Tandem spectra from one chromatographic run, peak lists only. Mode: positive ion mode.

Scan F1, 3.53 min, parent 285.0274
strong (>30%): 92.054 108.048 156.015
medium (5-30%): 110.065 120.060 130.020 157.018
weak (<5%): 109.051

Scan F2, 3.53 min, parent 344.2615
strong (>30%): 86.101 185.168 229.157
medium (5-30%): 70.071 72.086 84.086 110.074 116.074 120.084 130.068 137.067 183.151 187.148 199.183 213.161 245.188 266.050 275.146 298.076 342.174
weak (<5%): 107.052 129.105 133.106 142.127 147.117 211.146 230.162 342.229

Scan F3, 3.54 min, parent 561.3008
strong (>30%): 86.101 136.079 177.105 221.092 257.117 289.142 290.145 317.135 342.167 374.194 392.205
medium (5-30%): 70.070 72.086 134.064 151.090 155.085 159.093 167.085 182.084 185.131 195.078 201.127 215.142 229.118 245.152 267.101 299.126 375.198

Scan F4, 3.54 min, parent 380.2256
strong (>30%): 187.147
medium (5-30%): 86.101 101.075 120.084 142.126 143.122 188.149

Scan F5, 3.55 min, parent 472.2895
strong (>30%): 206.120 236.131
medium (5-30%): 72.086 107.053 137.063 179.073 205.136 207.124 220.135 235.146 237.134 250.146 276.209 277.194 294.220 306.220 307.204 324.230 455.256 456.258
weak (<5%): 223.147 253.157

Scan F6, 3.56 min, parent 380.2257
strong (>30%): 187.147
medium (5-30%): 86.101 101.075 120.085 142.126 143.122 188.151
weak (<5%): 74.065 166.091

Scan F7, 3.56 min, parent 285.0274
strong (>30%): 92.054 108.048 156.014
medium (5-30%): 110.064 120.060 130.020 157.017
weak (<5%): 93.057

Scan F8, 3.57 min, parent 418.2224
strong (>30%): 130.069 132.084 159.095 170.063
medium (5-30%): 86.101 124.042 132.105 134.064 136.080 142.068 143.121 151.089 153.068 160.098 171.067 177.105 179.084 180.069 189.126 195.079 221.093 239.100 257.094 257.117 267.101 289.141 317.137 342.167

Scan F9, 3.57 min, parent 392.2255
strong (>30%): 98.100 199.147 319.174
medium (5-30%): 70.071 86.101 88.081 110.075 120.084 136.080 155.121 166.091 171.152 183.115 200.146 201.131 235.116 320.178
weak (<5%): 147.120 206.120 321.180

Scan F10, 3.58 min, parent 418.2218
strong (>30%): 130.069 132.084 159.095 170.063
medium (5-30%): 86.100 110.073 117.061 124.043 131.072 132.105 133.087 134.064 135.095 136.080 142.068 143.122 151.089 160.098 171.065 177.105 179.084 189.128 195.079 221.094 257.115 267.099 289.142 342.167

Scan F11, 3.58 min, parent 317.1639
strong (>30%): 245.138
medium (5-30%): 86.101 110.075 120.085 159.094 162.058 246.142
weak (<5%): 121.087 144.084 177.059

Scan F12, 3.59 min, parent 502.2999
strong (>30%): 236.130 502.293
medium (5-30%): 137.063 235.147 237.133 250.146 253.156 306.219 307.204 324.229 485.266
weak (<5%): 179.073

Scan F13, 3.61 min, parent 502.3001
strong (>30%): 236.130
medium (5-30%): 137.063 235.146 237.134 250.146 253.157 306.219 307.204 324.229 485.266
weak (<5%): 72.086 179.073

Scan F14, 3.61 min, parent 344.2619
strong (>30%): 72.086 86.101 185.167
medium (5-30%): 70.070 84.086 85.032 95.090 110.075 119.088 120.085 132.106 137.099 144.104 147.084 165.095 183.152 186.171 199.182 213.162 229.157 231.172 239.130 245.188 267.123
weak (<5%): 208.032

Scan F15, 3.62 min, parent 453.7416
strong (>30%): 159.094 220.136 299.184 452.193
medium (5-30%): 86.100 99.060 107.053 110.075 120.085 126.132 130.069 132.084 187.090 200.142 221.095 229.157 230.131 237.163 239.178 246.079 260.059 273.170 289.140 291.209 300.187 308.237 323.090 439.260

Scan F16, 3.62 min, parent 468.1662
strong (>30%): 206.120 236.131 455.255
medium (5-30%): 107.053 137.063 147.048 177.058 179.073 205.135 235.146 250.145 277.193 294.220 306.219 307.203 324.229

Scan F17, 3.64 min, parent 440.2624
strong (>30%): 147.047 204.105 206.120
medium (5-30%): 72.086 107.053 119.053 148.051 203.121 205.108 205.136 207.123 220.135 223.147 276.209 277.193 294.220 295.223 323.094 425.245
weak (<5%): 149.063 201.057 274.194 278.196 292.203

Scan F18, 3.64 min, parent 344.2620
strong (>30%): 72.086 85.033 86.101 95.090 137.099 165.095 185.168 239.129
medium (5-30%): 70.069 84.085 87.105 93.073 109.105 110.074 119.090 120.084 130.088 144.106 147.083 147.116 155.111 173.132 213.162 229.074 229.156 245.190 275.083 282.148

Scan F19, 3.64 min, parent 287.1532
strong (>30%): 108.049 215.128
medium (5-30%): 84.084 92.054 107.054 110.065 130.069 156.014 158.063 159.093 216.131 285.162
weak (<5%): 120.087 214.101

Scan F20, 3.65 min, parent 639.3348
strong (>30%): 263.141 295.167 313.178 323.162 331.188 341.172
medium (5-30%): 116.074 120.084 187.147 200.095 215.141 218.105 236.116 251.141 264.145 265.156 269.152 279.136 293.152 297.147 349.199 359.183 440.219 470.231 488.239 555.281 585.293 621.315

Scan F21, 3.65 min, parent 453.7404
strong (>30%): 100.080 146.084
medium (5-30%): 86.101 110.074 120.086 147.088 156.071 159.095 166.089 200.143 213.161 229.157 241.156 259.169 299.184 451.256 452.195
weak (<5%): 147.117 173.094 206.120 220.137 279.172 291.210

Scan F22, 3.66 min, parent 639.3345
strong (>30%): 116.075 263.142 265.157 279.136 293.152 295.168 313.179 323.162 331.189 341.173
medium (5-30%): 120.085 187.147 200.095 218.105 236.116 251.142 264.145 269.152 296.171 297.147 314.181 349.200 359.183 440.220 470.230 488.242 555.283 585.293

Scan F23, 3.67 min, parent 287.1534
strong (>30%): 215.128 287.149
medium (5-30%): 92.054 108.049 156.015
weak (<5%): 110.075 216.131 285.162

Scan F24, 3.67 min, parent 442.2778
strong (>30%): 147.048 206.120
medium (5-30%): 72.087 86.102 107.053 119.053 120.085 148.051 187.146 201.059 204.105 205.108 205.137 207.124 215.141 220.136 223.146 229.157 276.210 277.193 293.207 294.220 323.092 425.246 440.254 442.271
weak (<5%): 276.183 292.206

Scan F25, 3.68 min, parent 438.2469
strong (>30%): 147.048 204.105 206.121 292.204
medium (5-30%): 119.053 120.084 148.051 201.057 203.121 205.109 221.131 274.194 275.178 277.193 293.207 294.221 323.094 363.201 435.224 438.241
weak (<5%): 86.101 276.183 436.222

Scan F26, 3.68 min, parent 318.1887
strong (>30%): 132.084 144.084 159.095
medium (5-30%): 120.085 130.068 142.068 158.122 160.097 170.064
weak (<5%): 228.050 301.157

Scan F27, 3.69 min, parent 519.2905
strong (>30%): 116.075 120.084 211.147 229.157 239.141 263.141
medium (5-30%): 86.101 121.088 183.152 206.120 212.150 230.160 240.143 257.152 264.145 386.210
weak (<5%): 98.064 425.246

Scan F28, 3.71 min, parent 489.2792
strong (>30%): 116.075 120.084 199.147 227.142
medium (5-30%): 86.101 98.101 145.065 171.152 200.150 228.145 231.136 263.141
weak (<5%): 88.081 155.121

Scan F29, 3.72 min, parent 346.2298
strong (>30%): 85.033 139.115 241.145 346.225
medium (5-30%): 86.101 97.106 111.121 120.083 140.119 144.105 157.127 242.148
weak (<5%): 95.090 110.074 344.207

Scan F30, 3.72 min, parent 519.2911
strong (>30%): 116.074 120.084 211.147 229.157 239.142 263.141
medium (5-30%): 86.101 118.090 183.152 206.121 212.149 230.161 231.173 240.145 257.152 264.143 386.208
weak (<5%): 98.064 121.087 159.094 259.168

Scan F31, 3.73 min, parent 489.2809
strong (>30%): 120.085 199.147 227.141
medium (5-30%): 86.101 98.101 116.074 121.087 145.064 171.152 200.150 228.143 233.167 263.142 264.143
weak (<5%): 155.121

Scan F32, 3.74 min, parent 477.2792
strong (>30%): 116.074 120.084 187.147 215.141 263.142
medium (5-30%): 86.101 188.150 264.145 354.230
weak (<5%): 121.088 216.145 221.131

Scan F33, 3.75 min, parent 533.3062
strong (>30%): 116.074 120.085 225.162 253.157 263.142
medium (5-30%): 86.101 112.080 130.089 136.079 176.110 226.165 243.172 254.161 264.144 271.168 400.224
weak (<5%): 70.070 117.078 121.088 197.168 201.126 244.175

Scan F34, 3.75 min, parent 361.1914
strong (>30%): 86.101 289.164 361.186
medium (5-30%): 84.086 107.090 110.073 116.075 120.085 130.069 136.079 137.061 147.117 162.020 187.146 193.101 290.167 359.167
weak (<5%): 70.073 91.059 93.074 119.089 124.082 130.090 135.120 147.086 148.074 152.072 199.183

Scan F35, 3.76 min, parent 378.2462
strong (>30%): 86.100 120.085
medium (5-30%): 70.070 116.073 121.087 126.025 130.068 145.105 159.099 166.090 172.120 175.117 176.110 185.168 187.148 188.076 188.149 217.137 221.133 229.157 233.166 263.140 264.146 279.172 303.142 304.147 319.166 376.171

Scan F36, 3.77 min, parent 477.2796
strong (>30%): 116.074 120.084 187.147
medium (5-30%): 86.101 188.150 215.142 263.142 264.145
weak (<5%): 101.075 142.126

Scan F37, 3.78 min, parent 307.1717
strong (>30%): 136.079 138.095 164.074
medium (5-30%): 120.085 124.079 126.096 137.083 152.075 162.059 165.077 166.090 228.049
weak (<5%): 122.064 145.106 176.083 182.087 229.057

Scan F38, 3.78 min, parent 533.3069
strong (>30%): 116.074 120.084 132.069 225.162 245.152 253.157 263.142 273.146
medium (5-30%): 86.064 86.101 112.080 121.089 130.090 226.165 227.141 243.173 246.156 254.160 264.145 271.168 274.150 531.249
weak (<5%): 117.078 157.109 201.125 206.122 400.223

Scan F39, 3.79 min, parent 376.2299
strong (>30%): 120.085 263.142
medium (5-30%): 70.071 72.085 86.101 103.058 110.074 121.086 132.086 136.076 137.026 149.064 166.089 172.117 183.152 185.167 217.139 219.151 229.156 233.169 264.143 279.175 303.144
weak (<5%): 84.087 121.104 155.084 187.146 269.087

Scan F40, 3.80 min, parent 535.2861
strong (>30%): 116.074 120.085 132.069 225.163 245.152 253.158 263.142 273.147
medium (5-30%): 86.064 86.101 112.080 121.088 130.090 226.165 227.141 243.172 246.156 254.161 264.145 271.167 274.149 400.227 533.263
weak (<5%): 70.071 159.083 197.169

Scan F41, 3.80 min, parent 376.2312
strong (>30%): 120.085 263.141
medium (5-30%): 70.071 72.086 86.101 121.069 121.089 149.064 159.093 170.063 183.154 185.168 217.138 219.152 229.156 264.145 279.172 303.142
weak (<5%): 110.075 116.074 132.086 166.090 210.130

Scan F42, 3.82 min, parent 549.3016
strong (>30%): 146.085 259.168 263.142 287.163
medium (5-30%): 86.101 100.080 116.075 120.085 144.105 147.088 239.178 241.157 260.171 264.145 267.173 288.166 434.231
weak (<5%): 257.189

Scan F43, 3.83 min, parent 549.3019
strong (>30%): 116.074 146.085 259.168 263.141 287.162
medium (5-30%): 86.101 100.080 120.084 147.087 239.178 241.157 260.171 264.145 267.173 288.166
weak (<5%): 144.105 434.231

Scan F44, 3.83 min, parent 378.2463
strong (>30%): 86.101 120.084 185.168
medium (5-30%): 70.070 72.086 105.075 107.051 107.090 110.075 121.089 123.046 136.083 147.119 149.064 159.096 166.089 175.121 180.104 187.148 210.131 211.133 213.160 217.139 219.152 229.156 233.167 263.140 279.175

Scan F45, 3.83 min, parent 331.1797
strong (>30%): 259.154 331.175
medium (5-30%): 260.156

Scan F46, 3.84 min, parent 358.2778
strong (>30%): 86.101 199.183
medium (5-30%): 72.087 84.087 85.032 103.058 105.073 109.105 110.076 120.084 123.118 130.073 130.091 132.102 133.105 136.082 145.104 146.060 151.117 179.111 204.067 227.180 245.187 250.108 289.163 356.198
weak (<5%): 117.073 188.145

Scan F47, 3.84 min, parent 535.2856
strong (>30%): 116.074 120.084 130.090 132.069 225.163 243.173 245.152 253.158 263.141 273.147
medium (5-30%): 86.065 86.101 112.079 121.088 187.146 215.141 226.166 244.175 246.155 254.160 264.145 271.168 274.151 400.223
weak (<5%): 110.074 117.078 136.079 223.110

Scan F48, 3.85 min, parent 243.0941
strong (>30%): 172.090 198.069 216.079
medium (5-30%): 103.059 130.068 145.080 157.069 170.074 173.094 199.072 200.084 217.083
weak (<5%): 118.069

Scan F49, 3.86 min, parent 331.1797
strong (>30%): 259.154
medium (5-30%): 251.182 260.157 269.191
weak (<5%): 287.201

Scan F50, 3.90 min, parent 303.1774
strong (>30%): 180.105
medium (5-30%): 81.076 84.084 105.074 107.057 107.090 110.074 120.086 124.079 126.097 130.069 134.099 136.079 137.062 147.119 159.116 160.081 162.095 164.073 169.058 173.135 181.103 212.106 213.170 243.090 245.072 255.119 257.128

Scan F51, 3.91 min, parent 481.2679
strong (>30%): 85.033 126.026 225.162 356.245
medium (5-30%): 86.101 110.075 116.075 120.084 144.105 149.136 156.079 162.115 167.146 180.105 181.136 187.146 188.151 213.151 231.161 253.157 269.177 279.172 297.174 302.144 315.181 320.154 355.262 357.247

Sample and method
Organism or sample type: Mus musculus
Instrument: impact
Infection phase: post
Method: LC-MS C18 positive ESI, maXis Impact
Treatment: Trypanosoma cruzi infection (CL+Luc)
Material: feces
Time: day 10 post-infection
Extract: 50% methanol
Latitude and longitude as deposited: 32.84 N, 117.26 W
Health: Chagas disease (infected)
